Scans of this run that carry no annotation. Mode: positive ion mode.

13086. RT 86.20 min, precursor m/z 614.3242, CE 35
strong (>30%): 596.2079 595.3008
medium (5-30%): 567.0399 483.5121 311.1417 572.2920 353.2932 567.8955 533.1270 466.5262

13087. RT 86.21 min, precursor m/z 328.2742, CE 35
strong (>30%): 310.2979
medium (5-30%): 250.2751 228.2092 214.1526
weak (<5%): 143.0711 128.9445 227.1618 292.2845 249.2695

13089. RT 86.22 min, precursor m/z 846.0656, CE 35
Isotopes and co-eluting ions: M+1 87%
strong (>30%): 827.3721 828.2270 799.7741 598.3512 787.8734 615.8315 701.9133 714.6870
medium (5-30%): 438.9787 257.1448

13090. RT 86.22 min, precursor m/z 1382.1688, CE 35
strong (>30%): 1256.0654 1345.2126 1363.3445 1323.9504
medium (5-30%): 1276.1686 1293.4182

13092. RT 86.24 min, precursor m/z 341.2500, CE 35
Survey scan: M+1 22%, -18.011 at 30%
strong (>30%): 323.2626
medium (5-30%): 247.3104 135.0509
weak (<5%): 121.1208 305.1960 245.2317 149.0766

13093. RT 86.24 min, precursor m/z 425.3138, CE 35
strong (>30%): 407.3703
medium (5-30%): 406.4619 353.2933 377.1158 379.3812 367.4003 331.3807 337.1704 388.8932 325.3084

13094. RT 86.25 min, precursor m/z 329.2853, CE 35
strong (>30%): 311.1320
medium (5-30%): 252.8913 287.9006 250.9876 269.1153 174.9793 215.0880 255.1919 312.1012
weak (<5%): 297.1195

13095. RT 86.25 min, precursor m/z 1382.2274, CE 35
strong (>30%): 1127.1537 1363.6748 1365.9890 1243.3362
medium (5-30%): 1366.9056 1289.9313 1155.5674 1309.6577 1052.6561

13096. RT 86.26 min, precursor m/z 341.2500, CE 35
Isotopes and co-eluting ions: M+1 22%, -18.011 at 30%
strong (>30%): 324.2917 323.2307
medium (5-30%): 248.2110 306.3459
weak (<5%): 247.2396 135.1418 300.3622 305.2867 173.0945 300.9960

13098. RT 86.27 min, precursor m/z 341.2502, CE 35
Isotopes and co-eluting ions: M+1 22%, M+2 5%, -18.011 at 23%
strong (>30%): 323.2581
medium (5-30%): 247.2228 135.0638
weak (<5%): 121.1175 299.2514 305.3120

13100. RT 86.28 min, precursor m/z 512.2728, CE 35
strong (>30%): 494.3882 466.2316 493.7176 468.0697 495.7007 470.9254 503.3835 452.6927 477.3736
medium (5-30%): 495.0405

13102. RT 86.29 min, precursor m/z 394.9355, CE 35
strong (>30%): 348.2767 377.3364
medium (5-30%): 349.3751 376.2213 302.3169
weak (<5%): 341.3051

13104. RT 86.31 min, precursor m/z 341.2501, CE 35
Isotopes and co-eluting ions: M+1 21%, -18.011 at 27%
strong (>30%): 323.2469
medium (5-30%): 121.0623
weak (<5%): 135.0450 299.2552 245.2264 305.2653

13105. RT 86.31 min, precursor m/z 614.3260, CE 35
strong (>30%): 595.6733 596.5041 578.1994 597.5081 567.8913
medium (5-30%): 526.4825 509.3915 553.5494 440.3845 577.5172

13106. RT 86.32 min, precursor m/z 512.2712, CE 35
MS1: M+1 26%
strong (>30%): 494.5887
medium (5-30%): 495.3824 467.2825 296.1741 496.6885 338.8788 465.8964 491.2497 440.8967 480.9401

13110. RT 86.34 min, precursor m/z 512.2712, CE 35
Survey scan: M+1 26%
strong (>30%): 494.0599 493.3026 494.6661 482.8430 384.7008 361.4017 495.3467
medium (5-30%): 329.1624 467.1323 477.2617

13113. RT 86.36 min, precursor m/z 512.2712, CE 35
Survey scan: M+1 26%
strong (>30%): 494.8724 495.5380
medium (5-30%): 467.3969 267.0390 365.3045 481.4826 457.1413 357.3109 453.4897 428.8493

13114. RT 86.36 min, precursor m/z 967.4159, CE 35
strong (>30%): 948.9490 460.2236 921.2255 717.1207 948.1853 834.7021 906.0341 914.1557
medium (5-30%): 697.7411 715.1757

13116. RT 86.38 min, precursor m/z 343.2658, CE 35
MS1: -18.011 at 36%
strong (>30%): 314.3419 307.3842 315.3268
medium (5-30%): 301.1442 109.1222 135.1123 249.2286 121.0751 334.0480 175.1698

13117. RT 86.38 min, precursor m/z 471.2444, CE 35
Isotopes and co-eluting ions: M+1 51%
strong (>30%): 430.0152 218.0222
medium (5-30%): 447.0864 447.8970 453.2985 452.3189 176.9767 424.8746 384.2547 327.1854

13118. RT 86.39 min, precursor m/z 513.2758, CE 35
strong (>30%): 495.4742 494.7595
medium (5-30%): 504.0317 477.5519 453.2955 467.3438 496.4874 269.0755 478.3724 425.4478

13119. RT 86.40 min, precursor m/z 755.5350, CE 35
strong (>30%): 737.6001
medium (5-30%): 709.2449 471.4742 714.3781 591.7881 580.4478 693.6068 445.5378 622.3630 697.6608

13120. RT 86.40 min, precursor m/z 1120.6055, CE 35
strong (>30%): 1082.8463 889.8458 864.0090 495.4200 1022.7375 1085.0293 1030.0549
medium (5-30%): 1076.4930 990.3875

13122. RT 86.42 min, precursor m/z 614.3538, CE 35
strong (>30%): 595.6098 596.4543 567.7609
medium (5-30%): 367.3261 369.3500 309.3279 570.4107 555.6746 553.3232 597.3685

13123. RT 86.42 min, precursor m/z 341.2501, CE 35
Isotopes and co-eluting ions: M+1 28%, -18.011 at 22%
strong (>30%): 325.2767
medium (5-30%): 324.3384 307.2990
weak (<5%): 301.1469 109.0229 247.3033

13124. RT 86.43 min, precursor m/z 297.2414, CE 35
strong (>30%): 279.2272
medium (5-30%): 281.1509 239.1714 255.9664 256.9814
weak (<5%): 251.0819 261.2958 237.2433

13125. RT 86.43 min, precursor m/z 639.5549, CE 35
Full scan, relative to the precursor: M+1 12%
strong (>30%): 621.3442
medium (5-30%): 388.9057 407.0673 369.2448 387.3077 371.3796 593.0261 611.0594 622.1700 603.3127

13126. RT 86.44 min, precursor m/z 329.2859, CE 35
strong (>30%): 311.1799
medium (5-30%): 253.0062 250.9203 293.1010 288.0842 157.0942
weak (<5%): 297.2017 286.9752 283.2573 175.0159

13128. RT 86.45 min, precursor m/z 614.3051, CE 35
strong (>30%): 596.4990 595.3642 581.5931
medium (5-30%): 211.1957 567.4338 476.8738 509.9687 582.5302 365.1698 534.5475

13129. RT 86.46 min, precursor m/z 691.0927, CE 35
strong (>30%): 672.5081 673.5871 682.3819 655.4651 628.9135
medium (5-30%): 641.5305 640.7262 646.6627 602.7567 385.3562

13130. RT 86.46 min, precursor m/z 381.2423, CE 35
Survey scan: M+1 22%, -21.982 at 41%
strong (>30%): 363.3883
medium (5-30%): 339.9073
weak (<5%): 335.2904 372.0925 308.9043

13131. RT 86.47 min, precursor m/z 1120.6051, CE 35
strong (>30%): 1076.4763 1102.4932 723.7322 773.2491 587.5136 433.3066 633.6947 890.2990
medium (5-30%): 808.1648 901.9214

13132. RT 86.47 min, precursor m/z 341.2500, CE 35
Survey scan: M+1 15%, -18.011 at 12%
strong (>30%): 325.2989
medium (5-30%): 307.3760
weak (<5%): 301.2750

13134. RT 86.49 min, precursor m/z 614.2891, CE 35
strong (>30%): 596.4631 595.4113 567.5735
medium (5-30%): 582.2607 537.1895 597.4926 309.3370 571.0545 415.4898 395.1982

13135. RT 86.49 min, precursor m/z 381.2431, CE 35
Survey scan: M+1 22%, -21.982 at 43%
strong (>30%): 363.2607
weak (<5%): 339.8325 353.1661 322.7064

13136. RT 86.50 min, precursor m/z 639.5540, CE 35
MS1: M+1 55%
strong (>30%): 621.4397 389.0277 620.7003
medium (5-30%): 371.3317 593.4022 622.4608 611.7070 602.9017 369.3759 277.2986

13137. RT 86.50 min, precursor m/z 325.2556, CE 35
strong (>30%): 269.1620 307.1939
medium (5-30%): 268.2452 247.3097
weak (<5%): 185.0210 171.1671 279.2758 123.0100

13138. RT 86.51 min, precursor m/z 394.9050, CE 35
strong (>30%): 348.3881 377.3475
medium (5-30%): 349.4142 376.2574 302.3236
weak (<5%): 341.2640 363.2818 335.2642

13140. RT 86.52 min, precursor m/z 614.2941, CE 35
strong (>30%): 596.2441 595.5574 583.1699
medium (5-30%): 594.3276 597.5562 598.8143 555.1995 568.7786 577.7310 498.5246

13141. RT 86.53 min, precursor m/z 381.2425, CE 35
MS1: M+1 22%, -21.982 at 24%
strong (>30%): 363.3914
medium (5-30%): 323.3192
weak (<5%): 321.3118 335.3843

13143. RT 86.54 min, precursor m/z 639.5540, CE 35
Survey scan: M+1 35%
strong (>30%): 389.2084 620.9965 621.6569 406.8607 594.7650
medium (5-30%): 579.4819 387.3743 611.6025 261.1663 293.2721

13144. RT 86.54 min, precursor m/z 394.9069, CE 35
strong (>30%): 348.3022 377.2416
medium (5-30%): 349.3348 302.3081 376.2607 337.2886 307.1573 301.3339 303.2864
weak (<5%): 341.3426

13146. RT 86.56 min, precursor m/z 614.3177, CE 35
strong (>30%): 567.5160 596.4521 595.4196 573.0970 597.4955
medium (5-30%): 605.2798 383.4602 581.8875 578.2455 553.5140

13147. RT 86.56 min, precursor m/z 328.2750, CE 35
strong (>30%): 310.2970
medium (5-30%): 250.2311 213.1211 214.1915
weak (<5%): 228.2604 129.1031 300.1910 281.2195 282.2280 168.9480

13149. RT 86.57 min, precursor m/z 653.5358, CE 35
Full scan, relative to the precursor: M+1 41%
strong (>30%): 635.5885
medium (5-30%): 403.1050

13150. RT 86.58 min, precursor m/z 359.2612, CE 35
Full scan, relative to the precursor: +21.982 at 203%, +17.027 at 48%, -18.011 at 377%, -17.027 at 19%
strong (>30%): 341.2923 340.4168
medium (5-30%): 251.2404 265.2229 314.3632 296.3564
weak (<5%): 323.3080 315.3109 313.3037 309.7259

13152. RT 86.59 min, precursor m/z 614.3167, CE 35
strong (>30%): 596.4578 595.3669 567.6580 597.3878 586.0794 583.3395 554.5052
medium (5-30%): 356.7195 533.7802 553.3395

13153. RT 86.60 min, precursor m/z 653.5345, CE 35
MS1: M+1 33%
strong (>30%): 635.6680 634.9557
medium (5-30%): 607.4019 406.6667 403.1978 644.1766 455.4670
weak (<5%): 617.4617 388.7592 417.4343

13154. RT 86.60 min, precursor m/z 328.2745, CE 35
strong (>30%): 310.3254 309.3589
medium (5-30%): 214.2181 129.1009 250.2148
weak (<5%): 199.2044 228.1953 282.3112 227.1856 111.0023

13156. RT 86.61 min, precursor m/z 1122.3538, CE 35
strong (>30%): 990.1460
medium (5-30%): 991.3225 890.0704 758.1390 791.2328 877.8688 667.2467 1067.3826 766.0692 1076.7369

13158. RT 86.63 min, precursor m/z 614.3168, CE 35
strong (>30%): 595.4660 596.3150 581.9230 567.4185
medium (5-30%): 309.2145 597.4510 555.3276 568.2642 605.4555 517.4069

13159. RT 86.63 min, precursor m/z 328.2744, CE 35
strong (>30%): 310.3030 309.2127
medium (5-30%): 214.1439 250.2464 292.3322 249.2551
weak (<5%): 282.2870 143.0071 228.0960 300.1341

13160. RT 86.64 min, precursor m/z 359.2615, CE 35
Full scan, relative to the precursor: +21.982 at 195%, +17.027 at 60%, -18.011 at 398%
strong (>30%): 341.2686 340.4192
medium (5-30%): 247.2233 323.2510
weak (<5%): 315.3936 318.0546 106.0180 202.1966

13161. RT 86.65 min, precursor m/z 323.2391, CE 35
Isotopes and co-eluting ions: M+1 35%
strong (>30%): 305.2820 183.0180
medium (5-30%): 247.3063 169.0893 265.2472 287.2560 197.1550 109.0806 277.2176 227.1593

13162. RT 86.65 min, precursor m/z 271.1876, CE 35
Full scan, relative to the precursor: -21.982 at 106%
strong (>30%): 253.1424
medium (5-30%): 229.2314 225.2034 229.9400 173.1894 137.1127 93.1299 171.1628 211.0523 215.1059

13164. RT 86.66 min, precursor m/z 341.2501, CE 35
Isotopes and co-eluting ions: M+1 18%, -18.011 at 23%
strong (>30%): 323.2522
medium (5-30%): 247.2259 135.0790 121.0029
weak (<5%): 245.0974 149.1180 299.3374

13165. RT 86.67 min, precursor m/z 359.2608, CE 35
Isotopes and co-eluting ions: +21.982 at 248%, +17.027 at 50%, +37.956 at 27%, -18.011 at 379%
strong (>30%): 341.3796
medium (5-30%): 251.2895 265.2977
weak (<5%): 323.2608 313.3031 288.0977 315.3788 202.1558 299.2142 233.1738

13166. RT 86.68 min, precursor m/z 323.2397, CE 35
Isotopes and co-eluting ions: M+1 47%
strong (>30%): 305.2542 183.0947
medium (5-30%): 245.2185 265.0370 287.1658 263.0705 135.0678 121.0270 197.1651 169.0793

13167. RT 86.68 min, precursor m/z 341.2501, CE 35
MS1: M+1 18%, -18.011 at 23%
strong (>30%): 324.3020 323.2513
medium (5-30%): 247.3068 120.9899
weak (<5%): 173.1249 135.1430 248.2294 245.0607 246.2684 306.3597

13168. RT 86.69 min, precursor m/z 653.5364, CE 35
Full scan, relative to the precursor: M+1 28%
strong (>30%): 635.6619
medium (5-30%): 634.8271 607.0254 595.5861
weak (<5%): 557.3433 629.9692 593.3334 617.6443 616.6683 599.6243

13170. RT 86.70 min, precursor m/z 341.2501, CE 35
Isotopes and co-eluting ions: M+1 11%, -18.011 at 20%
strong (>30%): 323.2311
medium (5-30%): 247.2922 135.1221 121.1020 245.2107
weak (<5%): 149.0381 299.1856 172.9595

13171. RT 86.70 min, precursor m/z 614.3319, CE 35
strong (>30%): 595.9477
medium (5-30%): 586.0392 568.4466 488.2942 295.2715 509.9302 375.3268 604.1245 579.3569 239.0751

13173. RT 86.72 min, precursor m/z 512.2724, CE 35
strong (>30%): 494.2505 477.3167 493.0305 414.0294 231.2751 415.6804 476.5528
medium (5-30%): 463.2530 338.8739 365.4473

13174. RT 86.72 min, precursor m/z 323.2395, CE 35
strong (>30%): 305.2393 183.1180
medium (5-30%): 268.2761 245.2287 197.0790 227.1915 169.0845 277.2850 199.0758 287.2975

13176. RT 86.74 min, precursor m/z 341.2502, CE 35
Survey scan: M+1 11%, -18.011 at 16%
strong (>30%): 323.2875
medium (5-30%): 247.2153 135.1526
weak (<5%): 121.0714 245.2710 305.2569 173.1434 299.1725

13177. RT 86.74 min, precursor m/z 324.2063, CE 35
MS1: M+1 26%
strong (>30%): 268.1782
weak (<5%): 212.1819

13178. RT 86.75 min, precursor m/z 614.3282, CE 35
strong (>30%): 596.2706 595.4089 567.6722 579.0208 443.5203
medium (5-30%): 597.0721 568.5366 592.4613 423.0548 554.4639

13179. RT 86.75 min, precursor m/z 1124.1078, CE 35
strong (>30%): 754.5565 1096.4635 958.7524 1106.7878 1110.1311 1067.3345 1008.9092 753.5718 524.4606 727.4905

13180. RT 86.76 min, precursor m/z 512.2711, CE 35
strong (>30%): 493.8753 503.8256 494.5332
medium (5-30%): 449.0553 466.1488 453.3425 450.4196 451.7907 437.3396 470.8542

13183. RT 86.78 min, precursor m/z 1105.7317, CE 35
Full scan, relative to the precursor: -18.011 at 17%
strong (>30%): 947.0649 934.5924 917.9642 697.9033 972.0752 1048.0933 932.1842 1087.3354 1076.4072 795.8040

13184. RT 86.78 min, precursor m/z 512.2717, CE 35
strong (>30%): 493.2486 494.6055 466.2667 495.4011 412.6572 423.9089 453.1961
medium (5-30%): 449.3447 461.4688 476.1537

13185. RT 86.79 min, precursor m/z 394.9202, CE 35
strong (>30%): 348.2820 377.4217
medium (5-30%): 376.4490 302.3018 349.3758
weak (<5%): 335.3188 366.2776 341.2988 359.2251 277.2404

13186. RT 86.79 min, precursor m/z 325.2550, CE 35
strong (>30%): 269.2685 307.2799
medium (5-30%): 268.3051 247.2554
weak (<5%): 267.1938 171.1123 128.9997 237.1624 249.2356 213.1601

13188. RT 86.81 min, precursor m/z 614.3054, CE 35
strong (>30%): 567.5536 595.4901 596.2335 569.3102 597.1636 555.6382 578.3669 365.1973
medium (5-30%): 353.1923 606.3474

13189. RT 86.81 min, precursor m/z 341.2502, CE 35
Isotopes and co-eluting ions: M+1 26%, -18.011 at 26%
strong (>30%): 325.2823
medium (5-30%): 314.3693 307.1988 301.2927
weak (<5%): 108.9682 247.2462 123.1587

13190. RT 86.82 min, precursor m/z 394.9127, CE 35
strong (>30%): 348.2605 377.4211
medium (5-30%): 349.3275 337.2703 302.3465 303.2959 353.3133 385.4724
weak (<5%): 358.3689 251.1862

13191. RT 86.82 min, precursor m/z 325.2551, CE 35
strong (>30%): 269.1784 307.2882
medium (5-30%): 268.1880 247.2188 213.1764
weak (<5%): 156.8752 267.2414 171.0999 279.1726 249.2967

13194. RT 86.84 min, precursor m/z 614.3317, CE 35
strong (>30%): 595.3666 596.4175 568.4826 556.3530 604.5346 553.4927 391.2996 490.5734 569.5969 495.9618

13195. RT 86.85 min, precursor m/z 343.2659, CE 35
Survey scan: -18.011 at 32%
strong (>30%): 325.3677
medium (5-30%): 307.3157
weak (<5%): 301.3689 273.1936

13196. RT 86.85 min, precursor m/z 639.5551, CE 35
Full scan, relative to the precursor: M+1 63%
strong (>30%): 622.4683 389.3480 406.8346
medium (5-30%): 621.4179 369.3962 611.5611 371.3713 387.2241 390.4284 612.5604

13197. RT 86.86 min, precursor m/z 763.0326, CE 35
strong (>30%): 745.6572 744.7327 618.2816 605.5737 743.9395 700.1298 658.1780 543.6826 659.3382 559.1074

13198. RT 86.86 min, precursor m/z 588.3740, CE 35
strong (>30%): 553.4073 399.4052
medium (5-30%): 381.3739 570.4217 571.1006 383.4009 542.1889 569.6679 535.1953 499.8431

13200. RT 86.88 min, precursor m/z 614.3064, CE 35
strong (>30%): 596.3515 595.4993
medium (5-30%): 511.3923 567.4559 568.1940 581.9738 553.4819 597.1563 576.9536 605.1862

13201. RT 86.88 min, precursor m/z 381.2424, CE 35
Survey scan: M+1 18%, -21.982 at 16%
strong (>30%): 363.4126
weak (<5%): 339.7662 321.2898

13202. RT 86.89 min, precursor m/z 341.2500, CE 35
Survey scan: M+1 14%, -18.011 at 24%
strong (>30%): 325.3260
medium (5-30%): 324.2445 314.3811 307.2171

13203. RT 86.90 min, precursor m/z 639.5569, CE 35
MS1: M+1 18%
strong (>30%): 621.1848 621.9692
medium (5-30%): 387.2108 388.7629 406.9911 611.2742 579.5976 423.3376 411.1972 429.8834

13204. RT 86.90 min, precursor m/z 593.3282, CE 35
strong (>30%): 421.3391 405.2906
medium (5-30%): 575.3110 574.5840 422.4777 310.3850 533.2890 195.0726 506.7593
weak (<5%): 546.7735

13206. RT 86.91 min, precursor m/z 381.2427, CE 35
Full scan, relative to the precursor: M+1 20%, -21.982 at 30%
strong (>30%): 363.3144
medium (5-30%): 362.2990 339.9645
weak (<5%): 372.3621

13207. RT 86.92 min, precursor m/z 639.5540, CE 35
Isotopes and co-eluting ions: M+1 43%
strong (>30%): 621.4961 389.2579 407.0962 620.5543
medium (5-30%): 622.5242 387.1868 611.5233 371.3066 593.3065 369.3252

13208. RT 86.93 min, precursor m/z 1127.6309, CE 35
strong (>30%): 1118.9016 835.9570 1109.2551 1067.2269 1068.0920 909.6517 1001.4514 827.4987 1099.2507 1068.8944

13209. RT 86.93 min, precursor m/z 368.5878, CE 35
strong (>30%): 351.2829 350.3556 327.2097
medium (5-30%): 340.2019 311.2326 281.2375 322.2238 333.2598 310.3368 324.0666

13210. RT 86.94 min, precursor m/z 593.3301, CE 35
strong (>30%): 421.3433 405.3300
medium (5-30%): 574.8003 195.0821 575.5977 227.0971 547.4803 355.1241 556.5568
weak (<5%): 533.2569

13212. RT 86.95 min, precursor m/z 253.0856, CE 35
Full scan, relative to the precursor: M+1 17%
strong (>30%): 151.0797 235.0306
medium (5-30%): 238.1272 225.2512 129.0439 212.1421 216.9920 197.0977
weak (<5%): 109.1024 182.0759

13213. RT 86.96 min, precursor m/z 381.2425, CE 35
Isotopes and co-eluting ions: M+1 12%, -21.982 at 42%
strong (>30%): 363.3177
weak (<5%): 339.8607 371.4499

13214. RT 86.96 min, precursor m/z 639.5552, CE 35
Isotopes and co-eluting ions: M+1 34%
strong (>30%): 621.2460 389.3867 407.2377
medium (5-30%): 622.2697 386.9965 611.6552 539.0521 593.5158 387.9767 475.2436

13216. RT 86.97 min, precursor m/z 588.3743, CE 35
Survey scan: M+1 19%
strong (>30%): 399.4805 553.6069 571.2607 552.9300 570.5396 381.4127
medium (5-30%): 535.4392 227.1838 569.7151 383.2863

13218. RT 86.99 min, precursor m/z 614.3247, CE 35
strong (>30%): 596.7493 595.7584 567.7468 482.0579 554.1507 533.4995 510.5512
medium (5-30%): 441.4996 287.0842 295.2983

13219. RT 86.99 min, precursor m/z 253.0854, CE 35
strong (>30%): 150.9774
medium (5-30%): 235.1324 238.1396 225.1534 197.2095 195.1427 207.1972 129.0136 211.2234 211.8677

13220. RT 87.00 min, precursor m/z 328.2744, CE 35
strong (>30%): 310.2857
medium (5-30%): 250.2321 249.2311 292.3219 281.8698
weak (<5%): 227.0994 213.0913 128.9597 110.9144 228.1309

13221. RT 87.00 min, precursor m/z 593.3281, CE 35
strong (>30%): 421.3394 405.3302
medium (5-30%): 575.6386 574.7148 547.3068 533.4895
weak (<5%): 195.0855 564.0295 535.5610 249.2555

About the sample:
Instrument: LTQ-FT (Thermo Fisher Scientific)
Sample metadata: blank injection
Project: LC-MS analysis of parsley
